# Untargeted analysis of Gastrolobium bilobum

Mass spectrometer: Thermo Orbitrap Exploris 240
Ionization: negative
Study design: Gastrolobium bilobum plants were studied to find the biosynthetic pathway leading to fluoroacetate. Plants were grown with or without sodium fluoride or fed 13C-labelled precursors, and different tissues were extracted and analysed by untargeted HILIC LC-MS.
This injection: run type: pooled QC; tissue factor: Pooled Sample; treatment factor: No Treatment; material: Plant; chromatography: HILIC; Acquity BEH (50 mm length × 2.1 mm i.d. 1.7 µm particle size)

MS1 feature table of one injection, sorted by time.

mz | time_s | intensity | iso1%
191.056 | 22 | 2.5e5 | -
247.917 | 22 | 2.1e5 | -
202.929 | 22 | 1.7e5 | -
99.926 | 22 | 1.6e5 | -
316.921 | 22 | 1.5e5 | -
159.887 | 22 | 1.3e5 | -
169.021 | 22 | 1.3e5 | -
251.846 | 22 | 1.1e5 | -
207.906 | 22 | 9.6e4 | -
341.943 | 22 | 9.6e4 | -
368.966 | 22 | 9.3e4 | -
333.899 | 22 | 4.9e4 | -
62.985 | 23 | 4.4e5 | -
266.912 | 23 | 3.4e5 | -
171.066 | 23 | 2.6e5 | -
186.906 | 23 | 2.2e5 | -
276.868 | 23 | 2.2e5 | -
299.892 | 23 | 2.1e5 | -
219.919 | 23 | 1.9e5 | -
227.060 | 23 | 1.7e5 | -
286.897 | 23 | 1.2e5 | -
129.936 | 23 | 1.2e5 | -
273.883 | 23 | 1.1e5 | -
239.904 | 23 | 1.1e5 | -
148.970 | 23 | 1.1e5 | -
192.919 | 23 | 1.1e5 | -
382.840 | 23 | 8.2e4 | -
161.885 | 23 | 8.2e4 | -
246.895 | 23 | 8.1e4 | -
283.989 | 23 | 6.5e4 | -
291.200 | 23 | 5.3e4 | -
173.926 | 23 | 3.4e5 | -
246.927 | 23 | 2.0e5 | -
536.105 | 23 | 2.0e5 | -
321.167 | 23 | 1.6e5 | -
326.073 | 23 | 1.4e5 | -
258.171 | 23 | 1.2e5 | -
196.025 | 23 | 8.1e4 | -
315.930 | 23 | 2.5e5 | -
492.115 | 23 | 1.9e5 | -
236.909 | 23 | 1.6e5 | -
237.036 | 23 | 1.4e5 | -
200.020 | 23 | 1.2e5 | -
168.041 | 24 | 3.1e5 | -
231.037 | 24 | 2.8e5 | -
247.892 | 24 | 2.4e5 | -
263.918 | 24 | 1.8e5 | -
244.897 | 24 | 1.5e5 | -
145.919 | 24 | 1.2e5 | -
279.928 | 24 | 1.2e5 | -
209.949 | 24 | 1.1e5 | -
425.135 | 24 | 9.9e4 | -
280.907 | 24 | 8.2e4 | -
320.099 | 24 | 7.8e4 | -
344.979 | 24 | 6.4e4 | -
174.041 | 24 | 1.7e5 | -
244.976 | 24 | 1.4e5 | -
226.869 | 24 | 1.2e5 | -
278.865 | 24 | 6.8e4 | -
244.985 | 24 | 6.3e4 | -
206.910 | 24 | 5.4e4 | -
287.088 | 24 | 3.7e5 | -
212.911 | 24 | 9.6e4 | -
400.118 | 24 | 7.6e4 | -
260.897 | 24 | 7.4e4 | -
182.993 | 24 | 5.5e4 | -
222.874 | 24 | 2.4e5 | -
438.234 | 24 | 1.1e5 | -
251.890 | 25 | 1.6e5 | -
201.077 | 25 | 1.6e5 | -
267.910 | 25 | 9.7e4 | -
215.093 | 25 | 9.1e4 | -
259.878 | 25 | 8.4e4 | -
370.125 | 25 | 8.2e4 | -
145.927 | 25 | 7.0e4 | -
185.082 | 25 | 5.3e4 | -
268.015 | 25 | 5.1e4 | -
294.076 | 25 | 4.7e5 | -
99.926 | 25 | 1.9e5 | -
189.077 | 25 | 1.7e5 | -
290.070 | 25 | 9.9e4 | -
253.889 | 25 | 9.4e4 | -
248.930 | 25 | 8.6e4 | -
160.918 | 25 | 5.9e4 | -
442.075 | 25 | 5.3e4 | -
278.068 | 25 | 1.7e5 | -
332.895 | 25 | 1.3e5 | -
188.904 | 25 | 1.1e5 | -
249.893 | 25 | 3.2e5 | -
195.906 | 25 | 1.3e5 | -
256.084 | 25 | 5.2e4 | -
194.906 | 26 | 2.7e5 | -
309.860 | 26 | 1.6e5 | -
116.921 | 26 | 1.6e5 | -
294.047 | 26 | 1.2e5 | -
352.993 | 26 | 9.1e4 | -
190.916 | 26 | 8.4e4 | -
280.907 | 26 | 7.1e4 | -
113.926 | 26 | 6.7e4 | -
157.051 | 26 | 6.3e4 | -
